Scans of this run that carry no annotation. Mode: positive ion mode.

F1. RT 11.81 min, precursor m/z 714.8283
#1 117.0899 ... 70
#2 175.1313 ... 73
#3 186.1244 ... 58
#4 361.2195 ... 56
#5 389.2417 ... 67
#6 395.2454 ... 75
#7 447.2891 ... 71
#8 453.2928 ... 73
#9 467.3058 ... 78
#10 477.2959 ... 71
#11 482.3135 ... 98
#12 505.3260 ... 82
#13 563.3700 ... 59
#14 651.4278 ... 57
#15 667.4502 ... 73
#16 667.7833 ... 79
#17 679.4520 ... 100
#18 711.8065 ... 62

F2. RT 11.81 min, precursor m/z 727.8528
#1 117.0899 ... 72
#2 157.1203 ... 40
#3 175.1311 ... 56
#4 388.2411 ... 64
#5 389.2423 ... 41
#6 417.2569 ... 47
#7 438.2856 ... 49
#8 447.2865 ... 74
#9 475.3018 ... 50
#10 504.3217 ... 57
#11 505.3282 ... 52
#12 533.3433 ... 40
#13 563.3714 ... 50
#14 621.4109 ... 44
#15 668.1188 ... 45
#16 679.4547 ... 58
#17 685.4274 ... 100
#18 695.4453 ... 45

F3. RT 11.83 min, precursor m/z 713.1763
#1 99.0798 ... 58
#2 117.0913 ... 73
#3 172.1058 ... 58
#4 175.1300 ... 100
#5 389.2456 ... 58
#6 395.2444 ... 59
#7 409.2639 ... 72
#8 419.2580 ... 59
#9 438.2830 ... 82
#10 447.2939 ... 60
#11 453.2888 ... 72
#12 467.3081 ... 76
#13 496.3282 ... 57
#14 505.3253 ... 64
#15 511.3299 ... 61
#16 621.4125 ... 60
#17 679.4468 ... 75
#18 711.4777 ... 93

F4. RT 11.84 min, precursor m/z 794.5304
#1 87.0427 ... 3
#2 117.0914 ... 4
#3 133.0852 ... 3
#4 157.1207 ... 3
#5 158.9657 ... 3
#6 216.9215 ... 3
#7 226.9489 ... 4
#8 359.2198 ... 3
#9 396.2363 ... 2
#10 402.2607 ... 3
#11 424.2657 ... 3
#12 490.3165 ... 3
#13 505.3223 ... 3
#14 716.8101 ... 3
#15 745.4989 ... 3
#16 745.8311 ... 6
#17 769.4800 ... 3
#18 794.5310 ... 100

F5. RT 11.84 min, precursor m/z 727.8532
#1 99.0803 ... 60
#2 117.0899 ... 90
#3 175.1309 ... 63
#4 186.1230 ... 54
#5 388.2353 ... 53
#6 389.2480 ... 67
#7 417.2615 ... 67
#8 438.2818 ... 64
#9 446.2813 ... 82
#10 447.2849 ... 75
#11 475.3019 ... 70
#12 504.3206 ... 55
#13 505.3268 ... 62
#14 563.3690 ... 67
#15 637.4057 ... 58
#16 668.1242 ... 55
#17 685.4302 ... 100
#18 695.4490 ... 61

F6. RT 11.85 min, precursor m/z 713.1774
#1 117.0907 ... 85
#2 175.1315 ... 77
#3 380.2444 ... 72
#4 389.2452 ... 73
#5 395.2493 ... 71
#6 409.2633 ... 82
#7 419.2590 ... 85
#8 438.2828 ... 91
#9 447.2920 ... 77
#10 467.3029 ... 77
#11 482.3066 ... 86
#12 505.3277 ... 75
#13 511.3279 ... 85
#14 535.3408 ... 68
#15 563.3723 ... 72
#16 667.7806 ... 66
#17 679.4507 ... 100
#18 709.4700 ... 92

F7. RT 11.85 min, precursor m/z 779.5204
#1 87.0423 ... 5
#2 99.0793 ... 6
#3 117.0888 ... 6
#4 157.1197 ... 8
#5 158.9643 ... 6
#6 226.9480 ... 9
#7 405.2442 ... 5
#8 417.7652 ... 5
#9 453.2936 ... 5
#10 460.2928 ... 6
#11 463.2879 ... 4
#12 511.3301 ... 5
#13 533.3415 ... 5
#14 730.8209 ... 12
#15 731.1597 ... 13
#16 731.4856 ... 6
#17 753.4802 ... 4
#18 779.5196 ... 100

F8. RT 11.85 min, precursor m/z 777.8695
#1 117.0914 ... 61
#2 151.0841 ... 37
#3 175.1307 ... 50
#4 226.9510 ... 37
#5 388.2366 ... 34
#6 417.2611 ... 27
#7 424.2650 ... 25
#8 511.3321 ... 27
#9 584.3787 ... 27
#10 667.7816 ... 29
#11 730.8204 ... 45
#12 731.1566 ... 62
#13 731.4850 ... 40
#14 774.5035 ... 25
#15 774.8488 ... 75
#16 775.1846 ... 97
#17 775.5197 ... 100
#18 775.8506 ... 70

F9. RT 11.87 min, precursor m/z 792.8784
#1 99.0810 ... 89
#2 117.0900 ... 96
#3 151.0837 ... 47
#4 157.1195 ... 39
#5 175.1332 ... 43
#6 177.1154 ... 46
#7 186.1234 ... 40
#8 216.9220 ... 41
#9 226.9489 ... 85
#10 460.2927 ... 48
#11 563.3661 ... 41
#12 621.4045 ... 49
#13 667.4226 ... 40
#14 716.1514 ... 44
#15 737.4909 ... 45
#16 789.1924 ... 48
#17 789.5162 ... 100
#18 789.8566 ... 48

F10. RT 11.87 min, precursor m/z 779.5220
#1 99.0781 ... 5
#2 115.0751 ... 3
#3 117.0879 ... 7
#4 157.1205 ... 5
#5 175.1312 ... 5
#6 177.1136 ... 3
#7 226.9503 ... 5
#8 424.2715 ... 4
#9 432.2654 ... 3
#10 468.2981 ... 4
#11 475.2984 ... 3
#12 490.3137 ... 4
#13 526.8421 ... 3
#14 563.3726 ... 4
#15 679.4510 ... 4
#16 730.8256 ... 5
#17 731.1566 ... 5
#18 779.5215 ... 100

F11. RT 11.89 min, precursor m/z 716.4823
#1 117.0897 ... 4
#2 175.1317 ... 3
#3 380.2418 ... 3
#4 389.2478 ... 2
#5 409.2628 ... 3
#6 424.2691 ... 2
#7 447.2886 ... 4
#8 453.2910 ... 4
#9 467.3032 ... 3
#10 477.2989 ... 2
#11 482.3069 ... 3
#12 505.3284 ... 3
#13 511.3311 ... 3
#14 535.3375 ... 2
#15 563.3696 ... 2
#16 679.4591 ... 2
#17 709.4646 ... 3
#18 716.4818 ... 100

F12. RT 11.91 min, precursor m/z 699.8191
#1 117.0909 ... 37
#2 158.9634 ... 52
#3 175.1312 ... 29
#4 226.9492 ... 100
#5 375.2341 ... 28
#6 389.2464 ... 29
#7 431.2813 ... 31
#8 433.2741 ... 26
#9 438.2843 ... 28
#10 447.2864 ... 34
#11 460.2960 ... 37
#12 467.3037 ... 26
#13 489.3176 ... 34
#14 491.3161 ... 40
#15 696.8008 ... 68
#16 697.1343 ... 34
#17 697.4670 ... 29
#18 697.8047 ... 25

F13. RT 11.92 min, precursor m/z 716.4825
#1 117.0908 ... 3
#2 175.1317 ... 2
#3 361.2169 ... 2
#4 395.2444 ... 2
#5 409.2652 ... 4
#6 419.2597 ... 3
#7 424.2647 ... 3
#8 438.2846 ... 3
#9 447.2889 ... 3
#10 453.2888 ... 4
#11 482.3051 ... 3
#12 496.3262 ... 3
#13 505.3278 ... 3
#14 511.3286 ... 4
#15 621.4106 ... 3
#16 651.4242 ... 2
#17 679.4551 ... 3
#18 716.4827 ... 100

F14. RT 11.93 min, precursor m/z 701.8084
#1 117.0911 ... 3
#2 158.9618 ... 6
#3 226.9495 ... 10
#4 355.0695 ... 3
#5 375.2324 ... 3
#6 380.2393 ... 3
#7 409.2634 ... 4
#8 431.2766 ... 3
#9 438.2853 ... 4
#10 489.3188 ... 3
#11 491.3181 ... 4
#12 496.3237 ... 4
#13 505.3275 ... 3
#14 547.3561 ... 3
#15 607.3906 ... 3
#16 621.4153 ... 4
#17 679.4520 ... 4
#18 701.8079 ... 100

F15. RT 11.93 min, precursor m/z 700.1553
#1 99.0800 ... 31
#2 117.0887 ... 30
#3 158.9623 ... 100
#4 175.1305 ... 45
#5 226.9496 ... 72
#6 351.2225 ... 29
#7 389.2500 ... 38
#8 402.2549 ... 30
#9 409.2568 ... 28
#10 438.2829 ... 28
#11 447.2892 ... 47
#12 460.3002 ... 32
#13 467.3046 ... 39
#14 489.3199 ... 33
#15 491.3156 ... 41
#16 518.8395 ... 27
#17 563.3672 ... 34
#18 697.1367 ... 51

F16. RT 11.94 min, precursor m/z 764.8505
#1 117.0911 ... 9
#2 158.9632 ... 5
#3 175.1332 ... 4
#4 186.1239 ... 4
#5 226.9500 ... 9
#6 380.2446 ... 5
#7 433.2721 ... 4
#8 439.2745 ... 4
#9 446.2853 ... 5
#10 467.3152 ... 4
#11 496.3288 ... 4
#12 525.3481 ... 5
#13 679.4554 ... 6
#14 716.1492 ... 6
#15 716.4862 ... 5
#16 716.8134 ... 5
#17 717.1496 ... 5
#18 764.8473 ... 100

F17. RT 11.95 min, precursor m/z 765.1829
#1 87.0427 ... 3
#2 99.0793 ... 2
#3 117.0910 ... 3
#4 158.9648 ... 3
#5 226.9490 ... 7
#6 380.2475 ... 3
#7 409.2616 ... 3
#8 409.7707 ... 2
#9 453.2920 ... 3
#10 468.2988 ... 3
#11 505.3327 ... 3
#12 555.3628 ... 3
#13 563.3752 ... 4
#14 716.1533 ... 3
#15 716.4859 ... 4
#16 716.8240 ... 3
#17 737.5114 ... 3
#18 765.1830 ... 100

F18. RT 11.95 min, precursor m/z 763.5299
#1 99.0822 ... 34
#2 175.1322 ... 42
#3 226.9482 ... 77
#4 233.1754 ... 39
#5 389.2451 ... 37
#6 409.2691 ... 41
#7 438.2826 ... 87
#8 446.2835 ... 39
#9 447.2870 ... 36
#10 467.3073 ... 50
#11 496.3247 ... 52
#12 526.3326 ... 36
#13 584.3822 ... 37
#14 716.1510 ... 59
#15 716.4882 ... 42
#16 760.1746 ... 64
#17 760.5133 ... 100
#18 760.8489 ... 57

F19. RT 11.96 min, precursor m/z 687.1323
#1 351.2291 ... 4
#2 380.2456 ... 4
#3 389.2506 ... 6
#4 409.2647 ... 5
#5 409.7692 ... 5
#6 447.2858 ... 8
#7 467.3095 ... 9
#8 496.3278 ... 4
#9 505.3350 ... 7
#10 554.8686 ... 4
#11 621.4172 ... 6
#12 667.4528 ... 18
#13 667.7839 ... 16
#14 668.1170 ... 11
#15 668.4623 ... 4
#16 679.4573 ... 7
#17 685.4345 ... 8
#18 687.1331 ... 100

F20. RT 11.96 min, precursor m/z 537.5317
#1 158.9621 ... 3
#2 162.9968 ... 4
#3 281.2920 ... 13
#4 282.2766 ... 100
#5 283.2797 ... 19
#6 299.3036 ... 19
#7 300.3066 ... 5
#8 537.5332 ... 6

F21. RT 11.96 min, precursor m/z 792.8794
#1 117.0902 ... 100
#2 157.1222 ... 98
#3 173.0999 ... 45
#4 175.1343 ... 33
#5 216.9194 ... 39
#6 226.9498 ... 79
#7 438.2903 ... 32
#8 447.2867 ... 34
#9 454.2865 ... 43
#10 460.2989 ... 30
#11 483.3026 ... 33
#12 512.3198 ... 36
#13 541.3442 ... 38
#14 563.3755 ... 40
#15 599.3880 ... 33
#16 716.4975 ... 36
#17 737.4983 ... 46
#18 789.1864 ... 35

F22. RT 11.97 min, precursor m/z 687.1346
#1 117.0915 ... 6
#2 380.2455 ... 4
#3 389.2480 ... 6
#4 409.2664 ... 6
#5 438.2854 ... 6
#6 438.7858 ... 4
#7 447.2902 ... 5
#8 467.3054 ... 7
#9 496.3250 ... 4
#10 525.3502 ... 4
#11 563.3654 ... 4
#12 621.4172 ... 5
#13 667.4523 ... 12
#14 667.7880 ... 9
#15 668.1243 ... 6
#16 679.4501 ... 7
#17 685.4326 ... 5
#18 687.1338 ... 100

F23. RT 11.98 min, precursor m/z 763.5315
#1 99.0804 ... 48
#2 115.0755 ... 50
#3 117.0924 ... 64
#4 175.1297 ... 64
#5 226.9504 ... 100
#6 233.1720 ... 56
#7 380.2448 ... 62
#8 438.2872 ... 57
#9 438.7888 ... 48
#10 439.2785 ... 46
#11 467.3018 ... 76
#12 497.3141 ... 69
#13 681.4311 ... 50
#14 716.1501 ... 44
#15 716.4875 ... 71
#16 737.5023 ... 52
#17 760.5094 ... 99
#18 760.8450 ... 74

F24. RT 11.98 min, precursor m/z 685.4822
#1 117.0905 ... 22
#2 226.9500 ... 17
#3 389.2484 ... 22
#4 409.2634 ... 20
#5 438.2839 ... 28
#6 447.2902 ... 29
#7 467.3089 ... 22
#8 467.8040 ... 18
#9 505.3318 ... 23
#10 563.3731 ... 17
#11 621.4150 ... 21
#12 667.7858 ... 18
#13 679.4561 ... 20
#14 682.1309 ... 34
#15 682.1985 ... 21
#16 682.4611 ... 100
#17 682.7936 ... 35
#18 683.1297 ... 21

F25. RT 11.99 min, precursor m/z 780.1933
#1 99.0797 ... 4
#2 115.0755 ... 3
#3 117.0898 ... 5
#4 226.9511 ... 4
#5 374.2280 ... 4
#6 403.2502 ... 3
#7 409.2645 ... 5
#8 432.2716 ... 6
#9 438.2871 ... 4
#10 447.2875 ... 7
#11 461.2921 ... 4
#12 467.3029 ... 3
#13 496.3232 ... 4
#14 525.3488 ... 4
#15 548.3511 ... 5
#16 563.3734 ... 4
#17 737.5026 ... 3
#18 780.1951 ... 100

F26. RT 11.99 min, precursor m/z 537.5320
#1 162.9977 ... 4
#2 281.2943 ... 17
#3 282.2772 ... 100
#4 283.2818 ... 17
#5 299.3039 ... 22
#6 300.3021 ... 4
#7 426.7975 ... 3

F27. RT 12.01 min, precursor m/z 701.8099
#1 158.9650 ... 2
#2 226.9505 ... 4
#3 375.2357 ... 2
#4 389.2509 ... 3
#5 402.2575 ... 4
#6 409.2648 ... 3
#7 431.2794 ... 4
#8 433.2756 ... 3
#9 438.2838 ... 3
#10 447.2885 ... 3
#11 460.3033 ... 2
#12 489.3156 ... 3
#13 491.3158 ... 3
#14 496.3287 ... 3
#15 518.3459 ... 2
#16 621.4133 ... 3
#17 679.4556 ... 3
#18 701.8095 ... 100

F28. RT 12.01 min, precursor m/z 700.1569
#1 117.0897 ... 44
#2 175.1346 ... 42
#3 226.9499 ... 100
#4 375.2323 ... 61
#5 402.2578 ... 57
#6 409.2643 ... 50
#7 431.2765 ... 56
#8 433.2745 ... 46
#9 438.2851 ... 45
#10 447.2857 ... 45
#11 460.3000 ... 68
#12 489.3181 ... 60
#13 491.3124 ... 42
#14 549.3586 ... 41
#15 563.3730 ... 43
#16 665.4391 ... 65
#17 679.4581 ... 55
#18 697.2105 ... 59

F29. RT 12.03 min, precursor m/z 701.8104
#1 117.0917 ... 3
#2 175.1349 ... 3
#3 226.9507 ... 5
#4 375.2310 ... 3
#5 389.2520 ... 3
#6 402.2552 ... 4
#7 409.2653 ... 4
#8 431.2762 ... 3
#9 433.2742 ... 3
#10 438.2853 ... 2
#11 447.2898 ... 3
#12 460.2964 ... 4
#13 467.3064 ... 3
#14 491.3170 ... 2
#15 607.3990 ... 3
#16 665.4430 ... 3
#17 679.4570 ... 3
#18 701.8109 ... 100

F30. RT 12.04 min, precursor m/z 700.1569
#1 117.0919 ... 79
#2 158.9633 ... 53
#3 226.9513 ... 100
#4 373.2359 ... 52
#5 389.2496 ... 56
#6 402.2587 ... 59
#7 431.2838 ... 50
#8 447.2912 ... 56
#9 496.3276 ... 52
#10 505.3347 ... 52
#11 518.3433 ... 52
#12 549.3577 ... 48
#13 563.3724 ... 48
#14 621.4117 ... 51
#15 665.4421 ... 48
#16 679.4564 ... 51
#17 696.7100 ... 51
#18 696.9575 ... 51

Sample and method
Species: Rattus norvegicus
MS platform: impact
Run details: material: cecal content; method: C18 reversed-phase UHPLC, positive mode, Bruker maXis Impact
